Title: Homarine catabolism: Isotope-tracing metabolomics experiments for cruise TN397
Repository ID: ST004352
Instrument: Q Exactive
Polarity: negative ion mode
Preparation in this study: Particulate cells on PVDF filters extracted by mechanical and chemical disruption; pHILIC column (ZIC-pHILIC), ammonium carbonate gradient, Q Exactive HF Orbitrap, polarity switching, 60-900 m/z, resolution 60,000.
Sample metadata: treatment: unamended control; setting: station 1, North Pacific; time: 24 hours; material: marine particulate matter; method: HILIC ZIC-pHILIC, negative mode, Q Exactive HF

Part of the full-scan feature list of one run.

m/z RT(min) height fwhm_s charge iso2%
76.9689 8.40 7.6e5 49 - -
254.8823 8.41 6.9e5 46 - -
62.9961 8.43 6.4e6 99 - -
61.0007 8.44 7.6e5 49 - -
252.8843 8.46 8.7e5 36 - -
61.0175 8.52 6.2e5 5 - -
61.0166 8.55 1.2e6 4 - -
61.9871 8.63 2.3e6 6 - -
132.0558 8.66 1.4e6 9 - -
145.0512 8.66 8.5e5 6 1 -
120.0557 8.66 7.5e5 35 - -
131.0354 8.66 5.7e5 10 - -
76.9689 8.69 7.4e5 54 - -
94.9795 8.75 1.1e7 108 - -
61.9871 8.75 2.4e6 7 - -
61.9872 8.84 2.3e6 12 - -
80.9640 8.84 8.1e5 47 - -
61.0168 8.84 7.6e5 5 - -
172.9574 8.86 5.1e5 15 - -
150.0414 8.98 4.8e5 13 - -
61.9871 9.06 1.9e6 4 - -
61.9872 9.15 1.9e6 8 - -
91.0291 9.20 6.1e5 5 - -
61.0167 9.22 5.4e5 17 - -
208.9344 9.25 1.0e6 35 - -
61.9871 9.28 1.9e6 5 - -
91.0291 9.32 6.7e5 13 - -
61.9871 9.40 1.8e6 6 - -
246.0574 9.40 5.9e5 81 - -
92.0243 9.45 6.1e5 47 1 -
80.9641 9.49 5.1e5 17 - -
61.9871 9.51 1.8e6 6 - -
91.0291 9.52 5.7e5 32 - -
80.9157 9.60 5.8e5 14 - -
61.9871 9.65 2.0e6 4 - -
61.9871 9.74 1.9e6 5 - -
61.9871 9.91 1.9e6 4 - -
87.9715 10.20 5.0e5 6 - -
61.9872 10.54 2.3e6 58 - -
70.9449 10.77 4.2e6 43 - -
72.9420 10.77 3.4e6 44 - -
140.9750 10.77 1.2e6 30 - -
87.9715 10.77 1.1e6 33 - -
89.9686 10.77 7.5e5 32 - -
193.9787 10.77 7.2e5 35 - -
74.9390 10.77 7.0e5 41 - -
197.9729 10.77 4.9e5 31 - -
142.9721 10.78 1.2e6 32 - -
195.9758 10.78 1.0e6 33 - -
96.9687 10.91 1.9e7 91 1 39
130.8883 10.92 2.5e6 4 1 39
128.8912 10.92 2.2e6 4 1 -
124.0064 10.92 7.9e5 10 - -
92.9269 10.92 6.1e5 108 - -
208.9344 10.94 1.6e6 10 - -
155.9104 10.94 5.9e5 5 - -
157.9075 10.94 5.3e5 4 - -
210.9315 10.95 5.9e5 10 - -
61.0165 10.97 4.8e5 4 - -
128.0316 11.00 8.6e5 11 - -
80.9640 11.00 6.9e5 11 - -
61.9871 11.02 2.6e6 14 - -
136.0508 11.06 4.8e5 19 1 -
166.0537 11.11 6.4e5 69 1 -
90.9703 11.11 4.9e5 13 - -
61.0174 11.12 5.9e5 8 - -
172.9574 11.16 1.2e6 18 - -
61.0165 11.16 7.5e5 6 - -
129.0184 11.27 1.8e6 16 1 -
121.0510 11.30 1.0e6 7 - -
131.0355 11.30 6.3e5 17 - -
66.0085 11.30 5.1e5 8 - -
109.0397 11.37 1.7e6 45 - -
91.0291 11.37 1.1e6 45 - -
120.0557 11.37 5.5e5 43 - -
267.0726 11.39 2.0e7 10 1 2
535.1523 11.39 1.6e6 6 1 7
61.0166 11.40 6.9e5 6 - -
145.0611 11.43 1.1e6 10 1 -
173.0450 11.51 1.1e6 10 1 -
71.0127 11.62 5.1e5 12 - -
115.0027 11.63 2.5e6 13 1 -
61.9960 11.65 5.8e5 210 - -
165.0187 11.66 3.8e6 8 1 -
154.9467 11.66 1.6e6 22 - -
208.9344 11.66 1.3e6 20 - -
210.9315 11.66 5.9e5 20 - -
90.9703 11.66 5.8e5 41 - -
94.9795 11.68 2.6e7 25 1 3
172.9574 11.68 5.5e6 21 - -
121.0286 11.68 1.5e6 9 1 -
95.9791 11.68 1.3e6 24 - -
232.9247 11.68 9.3e5 15 - -
310.9026 11.68 5.7e5 14 1 18
173.9570 11.68 5.4e5 20 1 -
61.9871 11.70 2.5e6 49 - -
76.9689 11.70 1.5e6 28 - -
61.0007 11.70 6.1e5 85 - -
120.0557 11.71 5.5e5 62 1 -
61.0166 11.76 6.7e5 4 - -
80.9641 11.88 8.5e5 53 - -
61.0168 11.88 5.4e5 12 - -
61.0172 11.92 6.4e5 6 - -
102.0550 12.12 4.8e5 14 - -
146.0451 12.13 3.7e6 13 1 -
341.1094 12.15 6.8e5 13 1 -
61.0166 12.22 5.6e5 13 - -
90.9703 12.22 5.6e5 26 - -
61.0166 12.30 5.5e5 10 - -
90.9703 12.38 7.0e5 9 - -
61.0173 12.46 4.9e5 9 - -
132.0293 12.47 6.7e5 13 - -
61.9871 12.49 2.3e6 18 - -
80.9641 12.49 7.9e5 14 - -
74.9927 12.50 6.9e5 92 - -
90.9703 12.56 7.0e5 12 - -
92.0243 12.60 6.7e5 4 - -
61.9871 12.69 2.1e6 5 - -
80.9641 12.69 7.5e5 10 - -
61.0006 12.70 5.4e5 17 - -
61.9871 12.80 2.3e6 7 - -
90.9703 12.81 8.3e5 20 - -
81.0447 12.81 5.4e5 13 - -
117.0182 12.83 6.1e5 5 - -
91.0291 12.87 1.6e6 75 1 -
132.0558 12.87 1.2e6 57 - -
120.0557 12.87 6.4e5 21 - -
136.0508 12.87 6.3e5 63 - -
131.0355 12.87 5.8e5 52 - -
122.0350 12.87 5.6e5 15 - -
163.0619 12.87 5.6e5 63 - -
134.0351 12.87 5.2e5 35 - -
130.0402 12.87 5.1e5 33 1 -
117.0183 12.92 1.1e6 8 1 -
147.0291 12.92 5.5e5 20 - -
105.0448 12.94 5.9e5 50 - -
61.0167 12.95 7.4e5 7 - -
61.9871 12.98 1.9e6 6 - -
80.9641 13.01 7.4e5 18 - -
82.0287 13.06 5.8e5 58 - -
90.9703 13.11 8.2e5 15 - -
76.9869 13.14 5.3e5 5 - -
82.0400 13.15 7.6e5 134 - -
66.0085 13.15 5.5e5 25 - -
92.0243 13.17 9.0e5 55 - -
61.9871 13.18 1.9e6 5 - -
120.0557 13.18 5.9e5 14 - -
61.0166 13.22 7.7e5 8 - -
90.9703 13.23 9.7e5 7 - -
61.0174 13.26 6.8e5 6 - -
80.9641 13.34 6.9e5 10 - -
61.9871 13.42 1.8e6 8 - -
82.0399 13.42 5.7e5 30 - -
133.0134 13.48 1.1e6 10 1 -
165.0187 13.49 5.8e5 10 1 -
61.0172 13.53 7.9e5 11 - -
90.9703 13.54 9.6e5 18 - -
103.0026 13.59 5.7e5 10 - -
133.0134 13.64 1.0e6 10 - -
61.0167 13.73 8.2e5 17 - -
90.9703 13.75 9.8e5 11 - -
90.9702 13.81 1.0e6 6 - -
61.9871 13.86 1.8e6 10 - -
90.9703 13.92 9.8e5 7 - -
61.0175 14.03 4.9e5 7 - -
90.9703 14.04 9.4e5 5 - -
80.9641 14.09 7.0e5 31 - -
90.9703 14.11 9.9e5 5 - -
80.9641 14.14 6.6e5 8 - -
122.0350 14.14 4.9e5 22 - -
61.9871 14.17 1.6e6 19 - -
90.9703 14.29 1.0e6 11 - -
61.0173 14.39 6.3e5 9 - -
74.9927 14.42 9.8e5 124 - -
80.9640 14.42 6.5e5 13 - -
90.9703 14.47 1.1e6 14 - -
61.9871 14.48 1.6e6 11 - -
76.9869 14.50 5.0e5 4 - -
61.0175 14.62 9.8e5 12 - -
97.9583 14.65 3.3e6 3 - -
157.0513 14.67 5.8e5 9 - -
216.9093 14.68 9.2e5 21 - -
100.9592 14.68 4.8e5 18 - -
196.9309 14.70 2.6e6 15 - -
96.9590 14.71 1.1e9 17 1 5
194.9271 14.71 1.3e8 17 - -
196.9230 14.71 1.2e7 17 - -
97.9584 14.71 9.0e6 6 - -
79.9562 14.71 4.1e6 16 - -
292.8953 14.71 2.6e6 12 - -
195.9266 14.71 2.5e6 17 - -
314.8649 14.71 2.0e6 19 - -
176.9164 14.71 1.8e6 13 - -
330.8423 14.71 8.9e5 19 - -
174.9369 14.71 8.3e5 10 - -
106.0400 14.73 1.2e7 22 - -
176.9970 14.73 2.5e6 8 - -
145.0511 14.73 1.3e6 10 - -
120.0557 14.73 1.1e6 8 - -
97.2056 14.73 1.0e6 9 - -
